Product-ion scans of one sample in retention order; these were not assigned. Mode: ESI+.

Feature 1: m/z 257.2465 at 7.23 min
257.2448 100
83.0513 36
188.1876 22
154.1260 19
97.0751 19
113.0964 17
212.1195 17
215.1938 17
103.0723 16
109.1018 16
95.0798 16
239.1466 16
239.1220 15
217.1052 14
85.0983 13
88.0186 12
174.1033 12
139.1127 11
139.0565 10

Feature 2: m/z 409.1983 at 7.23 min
409.1982 100
152.9534 10
367.2491 9
131.0000 8
347.7246 8
231.1086 7
143.9728 7
101.0640 7
115.9592 7
219.8732 7
159.1190 6
346.1731 6
392.3860 6
103.0401 5
344.1639 5
365.3582 5
319.1979 4
327.2212 4
325.2643 4
391.3038 4
158.9661 4
240.1191 4
345.1678 3
287.7698 2

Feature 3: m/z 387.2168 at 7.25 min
148.9865 100
387.2181 42
167.0023 15
151.9838 11
149.0107 10
348.1399 10
231.1418 10
201.9938 9
241.2417 9
265.1201 9
344.1786 9
242.1751 8
371.3597 8
257.0609 8
150.9856 7
149.9906 7
283.2686 7
345.2231 7
257.2681 7
371.2295 7
149.0523 6
192.0084 6
385.2713 6
277.2583 6
167.0416 6
277.0994 6
176.1421 5
315.1865 4

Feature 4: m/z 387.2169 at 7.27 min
148.9870 100
387.2173 32
166.9984 17
98.9843 8
149.9883 7
371.2294 7
150.9831 7
259.1944 7
367.3748 6
296.3136 6
169.0000 6
296.7895 5
345.1418 4
385.2166 4
331.1888 4
244.8460 4

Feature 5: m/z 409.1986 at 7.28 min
409.1974 100
158.9109 9
407.2237 9
407.2718 8
95.0817 7
329.1587 6
383.2059 6
392.3465 6
293.2248 6
401.8539 5
183.1359 5
391.3273 5
362.2035 5
227.0646 4
394.0534 4
364.2570 4
152.9583 4
359.2961 4
364.1963 4
385.0917 3
407.1555 3
180.8029 1

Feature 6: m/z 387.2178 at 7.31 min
148.9874 100
387.2204 55
149.0160 20
166.9936 15
276.1341 14
83.0115 13
197.0938 13
150.9832 12
371.2297 10
149.9809 10
385.2547 8

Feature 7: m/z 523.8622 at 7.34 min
133.0847 100
515.3447 59
188.1086 50
203.1682 46
522.1819 45
208.1400 44
515.8509 44
439.2534 43
406.8069 40
232.1246 39
113.1314 38
243.1537 38
85.1002 37
144.0731 37
512.8690 37
249.1576 36
521.3917 36
308.7261 34
417.3189 34
516.3653 34
107.0682 34
276.1572 34
513.3726 34
270.0990 33
125.0909 32
199.1198 32
418.2331 32
89.0568 32

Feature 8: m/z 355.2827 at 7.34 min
355.2783 100
163.1262 27
216.1251 27
245.2382 27
277.1657 26
303.3047 24
240.9239 22
296.0572 22
313.2923 22
171.9669 22
332.3006 21
314.2908 20
77.0076 20
338.3400 20
286.1198 19
195.0700 18
277.8877 18
322.3169 18
209.1134 18
99.0635 16
331.3007 16
353.2963 16
331.2216 15
353.1991 14

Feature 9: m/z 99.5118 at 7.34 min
79.0163 100
88.0242 97
90.9389 9

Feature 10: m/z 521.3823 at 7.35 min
133.0851 100
254.1371 92
512.8658 79
276.1526 79
289.1542 58
519.8359 55
252.1634 52
471.3334 51
515.3574 51
208.1342 50
350.2761 50
221.1419 50
352.2396 49
466.0999 47
265.1693 45
305.1424 45
134.0884 44
296.1906 44
239.1498 43
479.2367 43
102.0657 42
471.8213 42
507.4865 41
177.1094 40
469.9577 40
197.2361 40
113.1314 38
320.6915 38

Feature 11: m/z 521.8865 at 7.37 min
102.0677 100
133.0796 75
95.0372 66
172.0939 59
490.8536 55
276.1476 54
319.7771 53
513.3544 50
417.7412 45
328.2794 44
285.2730 43
354.2983 43
289.1406 42
205.1052 41
254.1465 41
241.2541 40
378.2218 40
268.1170 39
309.1838 39
457.3430 39
519.3328 38
481.7265 37
232.1312 35
514.2578 35
82.9427 34
317.2298 34
512.8635 34
131.0705 34

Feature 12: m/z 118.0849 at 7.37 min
118.0860 100
102.0597 19

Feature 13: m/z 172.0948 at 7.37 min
172.0961 100
160.9700 39
148.9747 26
149.0013 14

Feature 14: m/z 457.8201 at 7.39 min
449.3132 100
89.0642 79
124.0790 73
99.1169 70
351.7011 69
454.1980 69
340.7132 66
177.1117 64
438.3078 63
446.8365 62
210.1216 60
179.1174 57
398.9063 57
98.1140 56
264.7123 56
286.7084 54
221.1351 54
351.2007 54
450.3086 54
146.1084 53
188.1058 53
133.0875 52
232.1251 52
265.1297 51
447.3289 51
260.9384 50
438.8199 50
449.8127 50

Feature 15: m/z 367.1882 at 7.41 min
107.0455 100
142.9366 98
299.1985 97
222.9644 89
365.2745 74
130.0914 73
172.8622 71
129.9939 68
165.9643 68
347.2354 67
101.0560 65
169.1189 65
337.0938 61
329.2489 59
333.2832 59
148.0782 50
173.0112 50
363.9687 47
231.1962 42
365.2289 32
321.7852 30
140.9547 24
355.2680 9

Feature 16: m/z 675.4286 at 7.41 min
675.4332 100
264.0820 19
673.5252 17
603.3732 17
133.0821 17
389.3675 16
599.3298 16
268.1161 15
154.0692 14
293.1465 14
377.2154 14
448.2776 14
324.1538 14
277.1497 13
499.3817 13
89.0568 13
393.2055 13
223.1171 13
247.2064 13
368.1945 13
557.3521 12
598.2888 12
290.2199 12
301.1894 12
373.2239 12
640.9882 12
349.2275 12
480.2920 12

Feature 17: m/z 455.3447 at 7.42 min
447.3293 100
348.7187 69
446.8364 64
276.1472 63
351.1990 63
133.0858 58
330.2452 57
330.7331 57
432.2690 57
449.3148 56
333.1852 55
415.2460 55
87.0440 54
327.7644 54
89.0605 53
97.0986 52
447.8358 51
306.2510 50
340.2132 50
144.0754 50
287.2742 50
75.0506 49
168.1044 49
340.7082 49
399.3274 49
402.7950 49
397.1930 48
155.9924 46

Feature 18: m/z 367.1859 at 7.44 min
367.1891 100
142.9387 39
324.3400 21
101.0580 17
273.8560 17
181.8978 15
145.0961 15
273.2813 15
305.0034 15
351.2365 14
335.2532 14
349.1384 14
307.2503 13
311.8707 12
342.0503 11
189.0887 11
243.1722 11
286.8330 11
344.8391 11
301.8832 10
344.1602 10
195.0949 9
247.0877 9
313.0865 4

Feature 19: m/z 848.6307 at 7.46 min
848.6301 100
808.0165 60
97.1006 40
398.1880 38
221.7460 35
197.1466 34
378.2332 33
469.1647 33
221.1409 32
846.5160 32
280.7947 32
197.2276 30
219.1251 30
309.2745 30
346.1877 29
133.0820 27
372.8897 27
217.0788 27
321.0295 27
205.1393 26
707.5214 26
831.6138 26
362.8923 25
640.4496 25
387.2129 24
177.1106 24
518.7936 23
246.9845 23

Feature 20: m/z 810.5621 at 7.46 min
810.5581 100
140.0710 12
310.1562 12
353.2543 12
806.6537 11
441.1257 11
789.5797 11
90.0595 10
141.9311 10
441.2260 10
310.8638 10
321.2468 10
362.1353 10
270.1642 10
677.4276 9
807.5267 9
133.0786 9
531.2148 9
361.1826 9
434.1184 9
729.9420 9
135.1044 9
227.1994 9
808.5627 9
479.1859 8
559.2778 8
605.1547 8
366.2287 8

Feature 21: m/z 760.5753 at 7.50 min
760.5679 100
743.5674 30
340.1298 27
316.2141 23
241.2446 22
757.1855 22
677.4738 21
177.1036 20
365.2818 19
744.5778 19
133.0813 19
741.6214 18
743.4795 18
379.1962 18
431.3020 18
197.2219 17
269.2498 17
726.4225 17
239.1433 16
456.1020 16
680.0012 16
506.9173 15
198.0715 15
577.5144 15
447.2677 15
757.9789 15
439.0278 14
369.2936 14

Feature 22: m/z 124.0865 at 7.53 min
124.0854 100
107.0592 18

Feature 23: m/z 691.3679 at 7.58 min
691.3653 100
407.2480 9
148.9771 8
335.9744 8
333.2870 7
435.2129 7
571.3641 7
689.3339 6
230.1366 6
327.2969 6
446.3312 6
483.3643 6
647.3408 6
453.1567 6
571.4135 6
572.4330 6
687.3572 6
687.4927 6
287.1599 6
423.2159 6
535.1353 6
171.1363 6
342.0945 6
310.3070 6
339.1447 6
455.2327 6
189.0778 5
395.3096 5

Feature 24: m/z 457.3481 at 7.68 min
457.3441 100
245.8612 12
406.2416 12
417.2132 11
203.0463 11
101.0600 10
165.1611 10
297.1767 10
353.2663 10
174.9542 9
352.3552 9
411.3986 9
151.0907 9
383.3345 9
226.9449 8
301.1308 8
413.3322 8
455.2919 8
218.9163 7
441.3640 7
345.2343 7
96.9224 7
213.1399 7
450.5029 7
312.9846 6
421.0755 6
455.3386 6
362.3398 6

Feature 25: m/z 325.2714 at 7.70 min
325.2686 100
296.8547 67
186.2185 60
323.2598 58
135.1114 54
97.1026 52
286.2678 52
168.0659 51
212.0790 49
319.7523 49
267.1893 46
210.1553 45
260.9321 45
307.1737 45
140.1087 43
147.1412 43
285.2743 42
200.8682 40
304.2644 34
304.2887 25

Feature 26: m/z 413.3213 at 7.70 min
413.3220 100
107.0689 57
395.0645 28
80.9524 27
411.1971 26
394.3964 25
397.4151 23
375.3470 23
191.0016 22
372.1975 22
280.9648 20
348.2587 19
224.9816 18
188.9958 18
385.1388 16
148.9844 15
187.0250 15
203.0662 15
384.8307 13
369.2406 12
396.2350 12
177.1303 10
205.0170 10
205.0398 8
223.1694 8
267.2413 7
355.1895 7
253.1746 6

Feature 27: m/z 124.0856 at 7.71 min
124.0871 100
105.9521 14
120.9328 11

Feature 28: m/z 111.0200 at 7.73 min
106.0155 100
97.0066 55
100.0155 50
109.0210 49
104.9885 46
111.0206 43
98.9587 42
101.9412 18
81.8725 5

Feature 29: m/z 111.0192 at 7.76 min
100.0157 100
97.0116 96
102.8525 93
96.9733 84
106.0129 83
92.9499 72
98.0117 67
97.9507 64
109.0212 63
88.0000 16

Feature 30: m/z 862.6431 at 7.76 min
862.6452 100
133.0834 30
177.1086 25
780.0245 23
89.0586 20
667.0523 19
670.6357 17
630.4424 16
845.5911 15
566.1204 15
159.1140 15
565.0472 15
806.5071 14
448.6607 14
522.2906 14
590.7274 14
613.2262 13
813.7383 13
223.1544 13
299.2971 13
341.2198 12
508.1807 12
691.8359 12
818.9866 12
117.0834 12
508.6961 12
381.1928 12
843.3380 11

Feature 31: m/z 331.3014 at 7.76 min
331.3008 100
134.9982 76
286.6917 54
79.0233 53
95.0856 44
308.9007 44
97.0712 41
194.2018 41
329.2425 39
229.1905 36
270.9719 32
142.9894 30
140.0639 29
315.2924 24
325.9243 20
205.0909 19
79.0816 11

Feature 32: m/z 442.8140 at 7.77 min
144.0754 100
381.2704 90
172.0998 83
151.0979 81
434.2936 77
212.0934 69
329.1722 69
361.3376 69
387.1230 67
400.2853 67
162.9103 66
229.2025 66
441.2088 64
367.2681 63
428.2568 63
243.0513 60
308.0383 60
441.2167 56
281.8484 53
225.2708 49
371.2333 44
293.7902 41
329.6819 33
413.4413 26

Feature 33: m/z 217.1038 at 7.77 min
217.1034 100
201.1105 47
133.9723 46
135.9283 45
200.1221 38
144.0993 37
175.0831 35
176.0999 31
158.0799 30
80.9452 20

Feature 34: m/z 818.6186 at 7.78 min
818.6190 100
177.1092 14
133.0871 14
89.0581 13
155.1817 11
815.5147 10
181.1239 10
423.2116 10
127.1493 10
338.1131 9
736.9307 9
281.2115 9
289.1779 9
738.9666 8
799.8089 8
781.1802 8
353.2327 8
454.2958 8
592.3474 8
93.0669 8
298.0719 8
815.5658 8
537.3450 7
317.1060 7
787.6555 7
161.1189 7
343.3127 7
381.3172 7

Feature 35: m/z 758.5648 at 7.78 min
283.2607 100
758.5535 51
284.2734 37
100.0871 29
113.0574 28
256.1057 28
242.1411 28
283.2989 26
144.0779 25
177.1158 25
756.5630 24
423.2185 24
127.1448 24
199.1279 24
614.9803 22
653.3381 22
363.2790 22
543.0234 22
173.1211 22
259.2330 22
320.3000 22
271.1062 21
747.5176 21
194.1105 21
577.5247 20
741.5267 20
194.0856 20
324.8236 20

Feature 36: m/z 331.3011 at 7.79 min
331.3010 100
297.2796 82
188.0923 69
120.0795 65
117.0705 60
155.0381 59
95.0120 57
125.0709 56
201.0965 49
144.9884 49
132.0921 47
329.1877 44
313.2098 43
217.0789 41
315.2184 38
245.2351 36
227.8893 32
329.2202 31
313.2696 26

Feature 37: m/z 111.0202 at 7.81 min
88.0000 100

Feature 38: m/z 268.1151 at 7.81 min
229.1093 100
231.1509 97
233.2229 92
211.0929 79
186.1316 75
252.0781 57
172.0950 52
169.0027 43
223.7696 10

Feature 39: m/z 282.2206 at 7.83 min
282.2204 100
134.0952 15
224.1384 14
212.7742 13
260.8677 13
172.0972 13
244.9735 12
140.0239 12
221.8792 11
268.0216 11
149.1323 11
265.2462 10
210.1263 10
173.1105 9
211.1326 9
241.2632 9
262.9267 7
136.0024 6
111.1232 5
186.0990 5

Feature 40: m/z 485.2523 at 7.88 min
485.2502 100
405.2908 7
361.2657 4
377.0859 4
397.1812 3
167.1008 3
179.1814 3
313.2906 3
483.3641 3
480.6668 3
483.3247 3
97.0986 3
142.9336 3
157.0844 3
233.0711 3
302.2150 3
406.2856 3
340.0641 3
219.0957 3
405.3554 3
190.8505 3
165.0921 3
167.1265 3
172.0905 3
313.2660 3
468.3643 3
101.0600 3
381.2972 3

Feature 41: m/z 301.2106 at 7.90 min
301.2099 100
276.2630 16
285.2784 16
257.2396 15
212.1514 14
149.0985 14
242.1412 13
283.1773 13
256.1344 13
257.1535 13
172.0634 12
81.0705 12
261.2213 11
255.2507 11
258.2508 11
259.2522 11
267.1861 9
204.2492 8
97.0967 5
275.3320 4
138.1344 4
134.0828 3

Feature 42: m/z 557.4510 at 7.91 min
554.4595 100
301.2096 78
538.4366 74
537.4349 51
555.4652 23
302.2139 22
133.0857 19
539.4431 18
177.1183 17
555.5056 16
141.1602 14
497.2758 14
254.1403 13
328.2183 13
113.0701 13
554.3762 13
327.2074 13
178.1133 12
134.0844 12
405.3567 12
297.0877 11
161.0962 11
343.3127 11
350.2575 11
398.2994 11
510.3882 11
211.2432 10
226.0624 10

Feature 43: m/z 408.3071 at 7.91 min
250.1789 100
284.3103 65
221.1723 57
217.9879 51
301.2689 50
180.1007 48
236.1579 48
111.9000 47
237.1651 47
148.0952 45
164.1026 45
252.1824 44
362.2983 44
389.1756 43
94.0283 42
251.1840 42
375.1776 42
212.2354 38
220.1712 38
81.0168 36
283.2568 36
343.2943 36
372.1150 36
362.3286 35
192.1401 34
379.2394 22
253.0228 20
373.2625 19

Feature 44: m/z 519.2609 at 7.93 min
516.3941 100
517.3992 66
519.2537 25
504.3966 15
201.1444 13
319.1589 13
389.1401 13
516.5007 12
260.0369 12
271.2568 12
515.8729 11
179.0005 11
515.3854 11
517.3459 10
517.5992 10
284.9810 10
161.0811 9
403.2381 9
116.9673 9
173.0949 9
185.0646 9
364.1775 9
449.1748 9
184.8888 8
313.3047 8
252.9785 8
408.3600 8
143.0679 8

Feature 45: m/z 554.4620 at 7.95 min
554.4622 100
133.0841 66
537.4318 60
472.3661 57
538.4385 55
548.8846 50
528.0217 43
537.4922 41
299.0588 41
371.1014 34
497.2768 33
436.7776 27
548.8962 26
89.0605 26
97.0986 26
120.0380 26
167.0442 26
552.3820 26
195.1366 25
300.0588 25
302.2253 25
327.2608 25
281.0513 24
115.9953 24
273.1524 24
90.0625 22
254.1369 22
549.9335 22

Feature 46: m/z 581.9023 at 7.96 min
133.0848 100
364.2001 81
570.9203 79
581.9041 78
242.8499 76
298.1590 76
573.8869 76
476.3356 71
337.1194 70
571.4114 69
301.0583 65
179.1042 64
90.0633 63
314.0969 62
519.1832 62
134.0942 61
177.1117 61
210.0976 60
427.1468 60
562.9086 58
571.9152 56
174.0587 55
254.1433 55
547.3864 55
107.9669 54
579.3270 54
551.3749 52
578.4086 52

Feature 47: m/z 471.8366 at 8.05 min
89.0586 100
340.7000 83
340.2059 82
208.1316 80
97.0633 76
461.3477 76
218.1109 74
86.1025 73
232.1317 71
183.1466 67
251.0469 65
191.1801 64
97.0986 63
144.0743 63
269.2858 63
413.3018 63
351.1953 60
177.1037 59
463.8233 59
326.2688 57
221.1366 55
111.1189 54
131.0636 54
240.0851 54
317.0313 54
367.0013 54
463.3263 54
307.6789 53

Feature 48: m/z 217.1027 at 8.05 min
217.1042 100
151.9397 44
188.1003 39
153.9433 33
90.9825 32
174.9541 32
197.1829 26
173.0137 14
173.1079 9

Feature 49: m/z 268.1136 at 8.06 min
268.1099 100
172.0902 95
186.1115 88
227.1095 64
155.1543 48
200.1305 46
89.0567 45
194.0743 38
266.2508 38
226.0293 36
251.1635 34
249.2547 31
229.2115 29
101.1239 12
228.2283 12
244.9797 11
189.1405 9

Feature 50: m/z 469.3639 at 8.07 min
342.9772 100
469.3654 93
254.1096 88
427.4014 88
107.9648 86
463.8170 86
224.1086 79
90.0595 78
375.3583 78
101.0559 76
287.2607 75
397.2483 74
423.3628 72
262.8332 71
455.3807 71
340.1996 70
177.1169 67
225.1544 67
435.3784 67
240.0851 66
359.1905 66
91.0735 64
257.8615 64
114.1316 63
185.1348 63
240.2391 63
460.8483 63
429.1746 62

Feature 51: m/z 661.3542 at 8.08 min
661.3542 100
203.0659 17
381.3052 13
133.0855 13
523.3677 13
541.4075 12
339.1992 12
627.3710 12
359.9934 11
374.8384 11
362.2563 11
301.2065 11
358.1664 10
604.9932 10
139.1126 10
327.1959 10
390.8593 10
337.3090 10
325.1996 10
525.3160 9
203.0291 9
281.1012 9
439.3612 9
491.6639 9
382.8867 9
239.0912 9
581.4178 8
299.1399 8

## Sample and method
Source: Homo sapiens
Mass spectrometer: maXis
Study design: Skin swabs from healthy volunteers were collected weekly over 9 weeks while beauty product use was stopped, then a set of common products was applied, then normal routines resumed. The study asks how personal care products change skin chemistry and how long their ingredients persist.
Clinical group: healthy
Treatment: personal products before study
Method: C18 positive ESI, maXis Q-TOF
Time: week 0
Material: skin swab, Foot
Project: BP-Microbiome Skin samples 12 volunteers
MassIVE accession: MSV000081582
